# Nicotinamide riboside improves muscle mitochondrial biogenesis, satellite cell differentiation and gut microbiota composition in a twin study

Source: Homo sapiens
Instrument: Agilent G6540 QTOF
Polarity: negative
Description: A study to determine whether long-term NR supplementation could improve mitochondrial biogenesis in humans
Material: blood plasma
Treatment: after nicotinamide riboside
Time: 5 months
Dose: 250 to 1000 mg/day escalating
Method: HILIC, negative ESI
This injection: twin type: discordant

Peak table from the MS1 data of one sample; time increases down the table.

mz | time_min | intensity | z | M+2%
500.992 | 9.00 | 7.9e2 | - | -
440.995 | 9.01 | 9.7e2 | - | -
1033.989 | 9.03 | 1.0e3 | - | -
450.994 | 9.04 | 8.0e2 | - | -
432.998 | 9.05 | 8.8e2 | - | -
503.003 | 9.05 | 8.1e2 | - | -
292.987 | 9.05 | 7.7e2 | - | -
268.986 | 9.08 | 1.1e3 | - | -
334.991 | 9.10 | 8.3e2 | - | -
582.999 | 9.11 | 8.7e2 | - | -
294.989 | 9.11 | 7.8e2 | - | -
526.996 | 9.12 | 8.4e2 | - | -
356.996 | 9.13 | 1.0e3 | - | -
376.990 | 9.14 | 1.1e3 | - | -
614.998 | 9.16 | 7.7e2 | - | -
370.997 | 9.17 | 1.1e3 | - | -
510.994 | 9.18 | 7.7e2 | - | -
416.993 | 9.19 | 9.0e2 | - | -
505.001 | 9.21 | 7.7e2 | - | -
408.993 | 9.22 | 1.2e3 | - | -
522.992 | 9.22 | 9.1e2 | - | -
465.001 | 9.22 | 8.8e2 | - | -
390.997 | 9.23 | 9.7e2 | - | -
490.994 | 9.23 | 8.6e2 | - | -
612.998 | 9.23 | 8.1e2 | - | -
308.997 | 9.24 | 9.3e2 | - | -
376.988 | 9.25 | 9.4e2 | - | -
294.986 | 9.25 | 9.3e2 | - | -
306.997 | 9.25 | 8.4e2 | - | -
290.992 | 9.25 | 7.8e2 | - | -
250.994 | 9.25 | 7.7e2 | - | -
324.992 | 9.26 | 1.1e3 | - | -
326.990 | 9.26 | 9.5e2 | - | -
296.996 | 9.26 | 7.9e2 | - | -
518.994 | 9.26 | 7.9e2 | - | -
534.998 | 9.27 | 8.3e2 | - | -
468.997 | 9.28 | 8.6e2 | - | -
436.992 | 9.28 | 8.0e2 | - | -
506.996 | 9.29 | 9.5e2 | - | -
686.997 | 9.30 | 7.7e2 | - | -
520.992 | 9.31 | 8.9e2 | - | -
571.000 | 9.31 | 8.9e2 | - | -
438.999 | 9.31 | 7.7e2 | - | -
452.999 | 9.32 | 8.3e2 | - | -
244.988 | 9.34 | 1.0e3 | - | -
250.997 | 9.34 | 7.9e2 | - | -
308.999 | 9.35 | 1.1e3 | - | -
532.999 | 9.36 | 7.9e2 | - | -
450.997 | 9.37 | 9.0e2 | - | -
326.992 | 9.37 | 9.0e2 | - | -
318.990 | 9.37 | 8.8e2 | - | -
498.998 | 9.37 | 7.9e2 | - | -
338.989 | 9.38 | 1.0e3 | - | -
537.005 | 9.38 | 9.5e2 | - | -
495.002 | 9.38 | 9.3e2 | - | -
259.003 | 9.38 | 8.7e2 | - | -
300.991 | 9.38 | 8.2e2 | - | -
470.998 | 9.38 | 8.2e2 | - | -
620.998 | 9.38 | 7.7e2 | - | -
648.997 | 9.39 | 8.3e2 | - | -
390.997 | 9.40 | 8.0e2 | - | -
168.991 | 9.40 | 8.0e2 | - | -
472.999 | 9.41 | 8.3e2 | - | -
394.991 | 9.42 | 8.0e2 | - | -
346.996 | 9.42 | 7.8e2 | - | -
296.998 | 9.43 | 1.1e3 | - | -
226.993 | 9.43 | 8.0e2 | - | -
482.997 | 9.45 | 8.3e2 | - | -
306.999 | 9.45 | 8.1e2 | - | -
485.004 | 9.45 | 7.8e2 | - | -
396.990 | 9.46 | 7.9e2 | - | -
356.995 | 9.47 | 1.2e3 | - | -
350.991 | 9.47 | 8.5e2 | - | -
516.995 | 9.47 | 8.1e2 | - | -
338.995 | 9.48 | 9.3e2 | - | -
418.989 | 9.48 | 8.3e2 | - | -
468.997 | 9.50 | 8.1e2 | - | -
268.985 | 9.51 | 8.9e2 | - | -
464.997 | 9.51 | 7.7e2 | - | -
256.987 | 9.52 | 9.7e2 | - | -
391.001 | 9.52 | 9.4e2 | - | -
538.997 | 9.52 | 8.6e2 | - | -
549.002 | 9.52 | 8.1e2 | - | -
555.000 | 9.53 | 8.8e2 | - | -
318.983 | 9.53 | 8.4e2 | - | -
113.989 | 9.53 | 8.1e2 | - | -
180.990 | 9.54 | 8.5e2 | - | -
406.989 | 9.54 | 8.3e2 | - | -
370.993 | 9.55 | 8.5e2 | - | -
324.994 | 9.55 | 8.2e2 | - | -
564.995 | 9.57 | 7.8e2 | - | -
535.000 | 9.58 | 8.3e2 | - | -
429.001 | 9.61 | 8.8e2 | - | -
368.988 | 9.62 | 8.8e2 | - | -
629.007 | 9.62 | 7.7e2 | - | -
400.993 | 9.63 | 8.1e2 | - | -
326.990 | 9.64 | 1.1e3 | - | -
467.000 | 9.64 | 1.0e3 | - | -
440.997 | 9.64 | 7.8e2 | - | -
376.993 | 9.65 | 8.5e2 | - | -
522.994 | 9.65 | 8.5e2 | - | -
488.996 | 9.65 | 8.0e2 | - | -
432.997 | 9.66 | 1.0e3 | - | -
300.993 | 9.67 | 8.4e2 | - | -
366.999 | 9.67 | 8.2e2 | - | -
356.995 | 9.68 | 9.5e2 | - | -
318.988 | 9.68 | 9.4e2 | - | -
406.996 | 9.68 | 8.6e2 | - | -
292.987 | 9.68 | 8.0e2 | - | -
262.993 | 9.69 | 7.7e2 | - | -
533.002 | 9.71 | 8.2e2 | - | -
652.999 | 9.71 | 7.9e2 | - | -
572.996 | 9.71 | 7.8e2 | - | -
308.999 | 9.72 | 1.0e3 | - | -
504.999 | 9.72 | 9.6e2 | - | -
522.999 | 9.72 | 7.8e2 | - | -
420.995 | 9.75 | 8.7e2 | - | -
307.002 | 9.76 | 9.9e2 | - | -
695.007 | 9.76 | 8.5e2 | - | -
570.995 | 9.76 | 8.4e2 | - | -
450.995 | 9.77 | 1.0e3 | - | -
637.000 | 9.77 | 8.4e2 | - | -
597.001 | 9.77 | 8.2e2 | - | -
567.000 | 9.78 | 9.8e2 | - | -
418.997 | 9.78 | 9.5e2 | - | -
482.999 | 9.78 | 8.9e2 | - | -
506.991 | 9.78 | 7.8e2 | - | -
500.997 | 9.79 | 8.0e2 | - | -
376.989 | 9.81 | 1.0e3 | - | -
400.998 | 9.81 | 8.1e2 | - | -
598.997 | 9.81 | 8.0e2 | - | -
341.000 | 9.83 | 8.4e2 | - | -
456.995 | 9.83 | 8.1e2 | - | -
474.995 | 9.84 | 8.4e2 | - | -
578.996 | 9.84 | 7.9e2 | - | -
486.995 | 9.85 | 8.4e2 | - | -
440.998 | 9.85 | 8.2e2 | - | -
436.996 | 9.86 | 7.9e2 | - | -
132.868 | 9.87 | 8.6e2 | - | -
296.999 | 9.88 | 8.8e2 | - | -
770.994 | 9.88 | 7.7e2 | - | -
318.985 | 9.89 | 7.9e2 | - | -
516.994 | 9.90 | 7.7e2 | - | -
434.995 | 9.91 | 7.8e2 | - | -
390.998 | 9.92 | 9.1e2 | - | -
350.994 | 9.92 | 8.4e2 | - | -
314.991 | 9.92 | 7.9e2 | - | -
515.001 | 9.93 | 7.9e2 | - | -
418.991 | 9.94 | 1.0e3 | - | -
452.995 | 9.94 | 8.8e2 | - | -
569.004 | 9.94 | 8.1e2 | - | -
396.995 | 9.95 | 9.6e2 | - | -
523.004 | 9.95 | 8.5e2 | - | -
562.992 | 9.95 | 8.1e2 | - | -
388.992 | 9.96 | 8.6e2 | - | -
470.993 | 9.96 | 8.5e2 | - | -
544.993 | 9.97 | 7.7e2 | - | -
368.994 | 9.99 | 8.5e2 | - | -
370.995 | 9.99 | 8.5e2 | - | -
528.995 | 10.00 | 7.6e2 | - | -
440.996 | 10.01 | 8.6e2 | - | -
416.996 | 10.01 | 8.3e2 | - | -
564.993 | 10.01 | 8.3e2 | - | -
642.998 | 10.01 | 8.2e2 | - | -
455.000 | 10.01 | 7.7e2 | - | -
384.993 | 10.02 | 8.5e2 | - | -
374.994 | 10.03 | 9.4e2 | - | -
119.037 | 10.06 | 8.7e2 | - | -
384.998 | 10.06 | 8.4e2 | - | -
372.995 | 10.06 | 7.9e2 | - | -
1033.989 | 10.07 | 9.9e2 | - | -
382.996 | 10.07 | 9.6e2 | - | -
406.996 | 10.07 | 9.0e2 | - | -
433.001 | 10.07 | 7.9e2 | - | -
422.996 | 10.08 | 8.7e2 | - | -
318.987 | 10.09 | 8.3e2 | - | -
466.996 | 10.10 | 9.0e2 | - | -
368.989 | 10.10 | 8.1e2 | - | -
338.992 | 10.12 | 9.9e2 | - | -
226.994 | 10.13 | 7.7e2 | - | -
452.997 | 10.14 | 8.7e2 | - | -
650.995 | 10.14 | 8.0e2 | - | -
344.987 | 10.16 | 8.5e2 | - | -
482.993 | 10.17 | 7.8e2 | - | -
502.997 | 10.19 | 7.7e2 | - | -
436.996 | 10.20 | 7.8e2 | - | -
350.996 | 10.21 | 7.8e2 | - | -
472.999 | 10.21 | 7.7e2 | - | -
423.001 | 10.22 | 8.5e2 | - | -
517.001 | 10.22 | 7.9e2 | - | -
604.996 | 10.23 | 7.9e2 | - | -
648.998 | 10.24 | 8.3e2 | - | -
424.989 | 10.24 | 7.7e2 | - | -
268.987 | 10.25 | 9.4e2 | - | -
488.995 | 10.25 | 7.7e2 | - | -
440.995 | 10.26 | 1.1e3 | - | -
516.991 | 10.26 | 8.8e2 | - | -
324.994 | 10.26 | 8.7e2 | - | -
346.995 | 10.26 | 8.6e2 | - | -
570.999 | 10.27 | 8.2e2 | - | -
